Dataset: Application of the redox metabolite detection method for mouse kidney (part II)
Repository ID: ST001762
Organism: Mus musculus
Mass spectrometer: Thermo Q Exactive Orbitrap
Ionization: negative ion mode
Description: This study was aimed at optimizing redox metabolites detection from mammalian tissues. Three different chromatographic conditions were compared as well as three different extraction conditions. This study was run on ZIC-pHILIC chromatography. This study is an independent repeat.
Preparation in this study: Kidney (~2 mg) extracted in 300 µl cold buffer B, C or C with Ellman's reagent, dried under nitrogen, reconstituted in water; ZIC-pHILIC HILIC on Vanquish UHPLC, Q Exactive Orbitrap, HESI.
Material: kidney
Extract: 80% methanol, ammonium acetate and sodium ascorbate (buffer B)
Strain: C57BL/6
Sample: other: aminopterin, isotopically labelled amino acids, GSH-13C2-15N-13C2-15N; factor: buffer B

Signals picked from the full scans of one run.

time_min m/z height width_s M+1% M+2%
4.20 169.087 8.7e4 19 - -
4.23 202.072 2.2e5 18 - -
4.23 437.215 1.6e5 19 30 -
4.23 165.056 1.4e5 19 - -
4.23 318.095 1.3e5 17 - -
4.23 256.102 1.1e5 20 - -
4.23 271.130 7.7e4 20 - -
4.23 146.082 7.3e4 18 - -
4.23 309.174 7.1e4 20 - -
4.25 207.087 4.6e5 19 - -
4.25 122.968 2.9e5 142 - -
4.25 158.046 2.5e5 25 - -
4.25 126.020 2.0e5 22 - -
4.25 322.077 1.9e5 18 4 -
4.25 338.089 1.4e5 18 - -
4.25 161.009 1.3e5 36 - -
4.25 160.008 1.1e5 21 - -
4.25 274.112 8.6e4 23 7 -
4.25 196.134 7.5e4 30 - -
4.28 110.976 4.8e5 19 - -
4.28 243.012 9.0e4 15 - -
4.28 187.061 8.2e4 18 - -
4.28 146.028 6.7e4 43 - -
4.30 149.046 1.8e5 22 - -
4.30 440.142 1.5e5 14 23 -
4.30 189.004 1.3e5 25 - -
4.30 220.107 1.2e5 19 - -
4.30 244.985 7.1e4 18 - -
4.30 182.991 6.8e4 7 - -
4.35 218.031 9.2e4 21 - -
4.35 174.041 8.5e4 25 - -
4.38 172.958 6.4e5 33 - -
4.38 147.030 2.6e5 25 - -
4.38 117.056 2.1e5 39 - -
4.38 240.085 1.9e5 18 - -
4.38 232.925 1.9e5 3 - -
4.38 204.051 1.4e5 22 - -
4.38 88.988 1.1e5 42 - -
4.38 88.040 1.1e5 31 - -
4.38 337.151 1.1e5 20 22 -
4.38 221.067 9.9e4 18 - -
4.38 224.057 9.0e4 10 - -
4.38 130.023 7.7e4 25 - -
4.38 187.098 7.6e4 30 - -
4.40 123.902 2.4e5 67 - -
4.40 169.098 9.1e4 68 - -
4.40 125.900 7.9e4 22 - -
4.43 172.025 6.4e5 39 - -
4.43 174.023 3.2e5 64 - -
4.43 174.077 2.8e5 47 - -
4.43 250.057 2.8e5 18 11 -
4.43 188.057 9.3e4 21 - -
4.45 114.936 2.2e5 123 - -
4.45 140.978 1.5e5 64 - -
4.45 358.199 1.3e5 23 - -
4.45 228.932 7.2e4 21 - -
4.45 154.948 7.1e4 30 - -
4.48 137.036 2.1e5 21 - -
4.48 142.015 1.5e5 27 - -
4.48 244.130 1.3e5 28 - -
4.48 324.051 1.2e5 21 - -
4.48 198.954 1.2e5 45 - -
4.48 201.088 1.0e5 25 - -
4.50 262.059 2.4e5 30 - -
4.50 120.996 9.9e4 22 - -
4.50 216.071 6.9e4 19 - -
4.53 275.034 3.7e5 22 11 8
4.53 249.098 2.3e5 19 - -
4.53 197.043 2.2e5 15 - -
4.53 148.007 1.8e5 22 - -
4.53 214.036 1.7e5 21 - -
4.53 135.045 1.2e5 21 - -
4.53 227.067 1.1e5 24 - -
4.55 147.066 5.8e5 22 - -
4.55 173.009 4.7e5 25 - -
4.55 190.018 3.4e5 24 - -
4.55 197.021 9.2e4 28 - -
4.55 112.040 7.3e4 13 - -
4.55 163.025 6.8e4 31 - -
4.60 180.016 1.5e5 22 - -
4.60 244.906 6.9e4 17 - -
4.60 149.995 6.9e4 46 - -
4.63 263.051 1.1e5 26 - -
4.63 168.014 8.4e4 19 - -
4.65 145.051 3.6e5 27 - -
4.65 160.044 3.1e5 22 - -
4.65 105.936 2.6e5 64 - -
4.65 190.072 2.2e5 22 - -
4.65 114.936 1.9e5 12 - -
4.65 144.111 9.5e4 52 - -
4.67 410.150 4.4e5 26 21 -
4.67 181.051 5.0e5 24 9 -
4.67 410.088 3.2e5 11 14 -
4.67 126.056 2.9e5 22 - -
4.67 251.079 1.3e5 14 - -
4.67 327.024 1.2e5 8 - -
4.67 359.125 1.1e5 22 - -
4.67 141.092 6.9e4 25 - -
4.67 119.050 6.7e4 43 - -
4.70 269.067 1.9e5 21 19 -
4.72 115.004 5.1e5 12 - -
4.72 213.041 3.2e5 24 - -
4.72 422.088 1.7e5 16 - -
4.72 140.035 9.1e4 31 - -
4.72 108.046 8.4e4 22 - -
4.72 167.035 7.3e4 19 - -
4.75 196.029 3.8e5 21 - -
4.75 321.011 1.9e5 19 4 -
4.75 434.088 1.8e5 12 - -
4.75 111.016 1.7e5 9 - -
4.75 282.022 7.3e4 15 - -
4.75 440.098 7.1e4 12 - -
4.75 425.120 7.0e4 14 13 -
4.75 118.041 6.9e4 12 - -
4.77 186.041 5.6e5 22 - -
4.77 179.059 9.4e4 9 - -
4.77 102.056 8.4e4 39 - -
4.77 465.101 8.1e4 19 - -
4.77 506.128 6.7e4 10 - -
4.77 316.068 6.7e4 16 - -
4.80 433.104 5.2e5 22 - -
4.80 147.045 2.4e5 10 - -
4.80 137.941 2.1e5 152 - -
4.80 424.086 1.2e5 11 - -
4.80 509.218 1.1e5 20 - -
4.80 386.983 1.1e5 17 - -
4.80 292.192 8.9e4 3 - -
4.80 462.173 8.8e4 16 35 -
4.80 271.057 7.8e4 4 - -
4.82 348.069 1.2e5 9 - -
4.82 111.024 2.5e5 19 - -
4.82 213.186 8.5e4 9 - -
4.82 238.128 8.5e4 10 - -
4.82 459.327 7.2e4 6 - -
4.85 133.051 1.3e5 42 - -
4.85 569.255 9.7e4 12 32 -
4.85 555.240 8.9e4 7 12 -
4.85 299.020 8.2e4 16 - -
4.85 181.014 8.2e4 9 - -
4.85 163.062 8.1e4 55 - -
4.85 197.987 7.2e4 6 - -
4.87 462.083 6.6e5 22 48 -
4.87 115.004 5.6e5 16 - -
4.87 305.037 4.8e5 21 15 -
4.87 96.978 4.3e5 46 - -
4.87 112.017 3.9e5 19 - -
4.87 509.114 3.8e5 16 24 2
4.87 309.034 3.2e5 21 15 -
4.87 505.125 2.5e5 17 - -
4.87 446.106 2.3e5 14 29 -
4.87 114.936 2.0e5 19 - -
4.87 435.090 2.0e5 24 22 -
4.87 418.169 1.3e5 12 - -
4.87 116.035 1.2e5 13 - -
4.87 337.151 1.2e5 23 7 -
4.87 110.025 1.1e5 12 - -
4.87 371.009 1.1e5 16 - -
4.87 480.094 1.0e5 19 - -
4.87 200.174 1.0e5 9 - -
4.87 270.135 9.8e4 9 - -
4.87 450.099 9.6e4 4 - -
4.87 239.067 9.3e4 29 - -
4.87 240.051 8.7e4 4 - -
4.87 443.076 7.6e4 4 - -
4.87 180.034 7.6e4 10 - -
4.87 303.029 7.5e4 6 - -
4.89 430.124 7.1e4 12 - -
4.90 495.118 4.3e5 18 23 -
4.90 90.971 1.6e5 155 - -
4.90 175.013 1.1e5 12 - -
4.90 591.107 1.1e5 15 - -
4.90 133.087 7.8e4 53 - -
4.90 157.051 7.6e4 34 - -
4.90 267.388 7.5e4 3 - -
4.90 394.093 6.6e4 4 - -
4.92 494.122 1.4e5 14 - -
4.92 531.096 1.3e5 16 - -
4.92 537.246 8.6e4 20 18 -
4.92 103.999 2.7e5 67 - -
4.92 525.088 1.6e5 16 23 -
4.92 547.070 1.4e5 4 33 -
4.92 296.100 9.6e4 16 - -
4.92 156.103 9.0e4 15 - -
4.92 244.046 8.8e4 4 - -
4.92 200.057 6.7e4 15 - -
4.92 553.078 6.6e4 4 - -
4.94 281.018 6.2e5 21 - -
4.95 327.045 3.2e5 16 - -
4.95 201.058 2.0e5 13 - -
4.95 489.137 1.8e5 14 - -
4.95 98.025 1.5e5 30 - -
4.95 481.095 1.0e5 10 - -
4.95 464.117 9.9e4 10 - -
4.95 138.020 9.7e4 52 - -
4.95 454.151 7.8e4 9 - -
4.95 185.057 7.5e4 40 - -
4.95 224.083 6.8e4 6 - -
4.95 304.079 6.6e4 21 - -
4.97 434.107 1.1e5 19 - -
4.97 87.045 2.4e5 24 - -
4.97 425.014 1.5e5 27 - -
4.97 463.114 1.3e5 11 - -
4.97 250.145 1.1e5 6 - -
4.97 365.047 1.1e5 17 - -
4.97 377.084 1.1e5 21 - -
4.97 405.135 8.5e4 4 - -
4.97 283.016 6.8e4 4 - -
5.00 333.094 6.7e5 16 12 -
5.00 206.086 3.2e5 19 - -
5.00 340.084 2.7e5 13 - -
5.00 336.073 2.6e5 19 24 -
5.00 423.065 1.8e5 11 - -
5.00 263.023 1.3e5 6 - -
5.00 411.110 1.3e5 16 - -
5.00 243.052 1.0e5 6 - -
5.00 253.130 9.0e4 4 - -
5.00 481.194 9.0e4 20 - -
5.00 239.202 8.4e4 4 - -
5.00 294.134 8.2e4 4 - -
5.00 407.096 8.2e4 13 - -
5.00 306.076 7.8e4 3 - -
5.00 568.165 6.7e4 4 - -
5.02 254.698 6.6e5 9 - -
5.02 443.108 4.3e5 14 - -
5.02 250.057 3.2e5 20 - -
5.02 373.042 2.8e5 6 - -
5.02 245.078 2.7e5 19 - -
5.02 404.132 2.6e5 19 - -
5.02 437.068 2.1e5 12 - -
5.02 431.587 2.0e5 10 - -
5.02 250.039 1.6e5 25 - -
5.02 254.221 1.6e5 4 - -
5.02 450.156 1.4e5 13 - -
5.02 255.032 1.4e5 4 42 -
5.02 235.121 1.3e5 6 - -
5.02 179.056 1.3e5 6 - -
5.02 447.174 9.9e4 6 - -
5.02 420.090 8.5e4 4 - -
5.02 445.047 7.8e4 7 - -
5.02 465.100 7.7e4 6 - -
5.04 401.083 5.2e5 12 - -
5.04 289.068 1.5e5 19 - -
5.04 342.084 1.3e5 9 - -
5.04 325.097 1.0e5 4 - -
5.04 331.078 9.1e4 4 - -
5.04 479.153 8.3e4 4 - -
5.04 244.985 7.1e4 4 - -
5.07 251.104 1.1e5 7 - -
5.07 234.987 1.0e5 4 - -
5.07 239.060 9.8e4 4 - -
5.07 250.145 9.7e4 4 - -
5.07 262.058 8.3e4 4 - -
5.07 253.145 7.8e4 4 - -
5.07 225.186 7.7e4 4 - -
5.07 332.073 7.4e4 4 - -
5.07 239.202 6.7e4 4 - -
5.09 402.087 1.2e5 9 - -
5.09 89.031 2.6e5 7 - -
5.09 245.114 2.3e5 6 - -
5.09 348.069 1.4e5 4 - -
5.09 220.047 7.7e4 4 - -
5.09 243.135 7.7e4 4 - -
5.09 315.025 7.6e4 4 - -
5.11 417.057 1.5e5 13 - -
5.12 115.021 3.9e5 24 - -
5.12 324.094 2.7e5 25 - -
5.12 328.046 2.4e5 7 35 -
5.12 225.962 1.6e5 4 - -
5.12 432.088 1.4e5 4 - -
5.12 249.150 1.4e5 7 - -
5.12 320.092 1.1e5 4 - -
5.12 436.072 8.7e4 4 - -
5.12 346.119 8.0e4 4 - -
5.12 292.192 7.1e4 4 - -
5.12 443.076 6.8e4 4 - -
5.14 406.093 3.6e5 13 - -
5.14 135.037 3.2e5 6 - -
5.14 88.004 2.5e5 7 - -
5.14 203.104 1.9e5 19 - -
5.14 225.063 1.3e5 4 - -
5.14 202.024 1.2e5 7 - -
5.14 258.921 1.1e5 4 - -
5.14 234.008 1.0e5 4 - -
5.14 244.130 9.6e4 4 - -
5.14 280.236 8.6e4 4 - -
5.14 227.072 7.9e4 4 - -
5.17 331.008 2.1e5 24 - -
5.17 174.023 2.0e5 6 - -
5.17 255.032 1.7e5 7 - -
5.17 234.987 1.3e5 6 - -
5.17 266.151 9.7e4 4 - -
5.17 452.076 9.3e4 4 - -
5.17 489.029 8.8e4 4 - -
5.17 365.048 8.4e4 4 - -
5.19 89.047 5.3e5 4 - -
5.19 89.019 4.8e5 12 - -
5.19 89.017 4.4e5 21 - -
5.19 172.007 2.2e5 15 - -
5.19 352.990 1.1e5 6 - -
5.22 89.002 6.1e5 16 - -
5.22 343.569 3.5e5 4 - -
5.22 192.998 2.5e5 19 - -
5.22 134.047 2.5e5 10 - -
5.22 172.025 2.0e5 9 - -
5.22 235.122 1.5e5 4 - -
5.22 297.047 1.4e5 4 - -
5.22 239.140 1.4e5 6 - -
5.22 228.205 1.3e5 7 - -
5.22 247.046 1.2e5 4 - -
5.22 238.128 1.2e5 4 - -
5.22 294.048 1.1e5 7 - -
5.22 283.256 8.8e4 4 - -
5.22 223.040 8.2e4 4 - -
5.24 315.034 6.5e5 24 17 -
5.24 235.082 6.5e5 22 - -
5.24 129.019 6.1e5 7 - -
5.24 197.006 4.5e5 28 - -
5.24 219.045 3.9e5 34 - -
5.24 146.046 3.5e5 27 - -
5.24 358.041 3.5e5 15 5 -
5.24 270.975 3.1e5 15 - -
5.24 158.017 2.3e5 16 - -
5.24 219.014 2.3e5 6 - -
5.24 233.155 2.3e5 6 - -
5.24 287.990 1.9e5 6 - -
5.24 330.084 1.1e5 4 - -
5.24 412.970 1.1e5 4 - -
5.24 320.044 1.0e5 4 - -
5.24 280.207 8.9e4 4 - -
5.24 224.083 8.8e4 4 - -
5.24 240.052 7.6e4 6 - -
5.27 288.986 5.8e5 16 - -
5.27 298.990 5.6e5 3 - -
5.27 179.056 2.4e5 22 - -
5.27 223.964 2.3e5 15 - -
5.27 255.032 2.0e5 4 - -
5.27 301.057 1.6e5 14 - -
5.27 235.170 1.4e5 4 - -
5.27 459.601 1.4e5 4 - -
5.27 253.119 1.3e5 7 - -
5.27 445.056 1.2e5 4 - -
5.27 438.116 1.2e5 4 - -
5.27 310.029 1.1e5 6 - -
5.27 232.925 1.1e5 4 - -
5.27 292.191 1.0e5 4 - -
5.27 479.152 1.0e5 4 - -
5.27 459.326 9.7e4 4 - -
5.27 267.387 9.7e4 4 - -
5.27 373.986 9.5e4 4 - -
5.27 306.030 9.3e4 4 - -
5.27 225.186 8.1e4 4 - -
5.29 284.998 2.8e5 10 - -
5.29 337.016 2.4e5 17 - -
5.29 269.249 1.7e5 10 - -
5.29 382.054 8.8e4 4 - -
5.29 309.017 8.6e4 4 8 23
5.29 381.542 8.4e4 4 - -
5.29 254.221 8.1e4 6 - -
5.29 223.134 7.5e4 4 - -
5.31 162.023 6.0e5 21 - -
5.31 309.026 5.2e5 20 - -
5.31 71.014 5.0e5 26 - -
5.31 294.055 3.8e5 15 2 -
5.31 188.061 1.8e5 19 - -
5.31 225.962 1.2e5 9 - -
5.31 289.986 1.2e5 7 - -
5.31 336.059 1.2e5 4 - -
5.31 315.025 1.2e5 6 - -
5.31 401.048 1.1e5 4 - -
5.31 625.072 1.0e5 4 - -
5.31 241.991 9.4e4 4 - -
5.31 467.047 8.9e4 10 - -
5.31 271.070 8.7e4 4 - -
5.31 329.037 8.3e4 12 - -
5.34 89.029 6.3e5 16 - -
5.34 298.990 5.4e5 3 - -
5.34 89.047 4.8e5 13 - -
5.34 135.026 4.1e5 10 - -
5.34 96.978 3.4e5 97 - -
5.34 91.031 2.2e5 16 - -
5.34 218.103 2.2e5 4 - -
5.34 361.075 2.1e5 6 - -
5.34 212.980 1.6e5 16 - -
5.34 473.055 1.6e5 7 - -
5.34 225.063 1.5e5 9 - -
5.34 255.032 1.5e5 6 - -
5.34 234.987 1.4e5 4 - -
5.34 249.150 1.4e5 7 - -
5.34 185.155 1.2e5 6 - -
5.34 263.041 1.1e5 4 - -
5.34 352.067 1.0e5 12 - -
5.34 332.992 1.0e5 4 - -
5.34 312.172 9.0e4 4 - -
5.34 320.092 8.7e4 4 - -
5.34 245.078 8.2e4 4 - -
5.34 247.045 7.8e4 4 - -
5.36 451.073 2.7e5 16 - -
5.36 137.036 2.2e5 15 - -
5.36 279.109 1.9e5 19 - -
5.36 93.035 1.8e5 168 - -
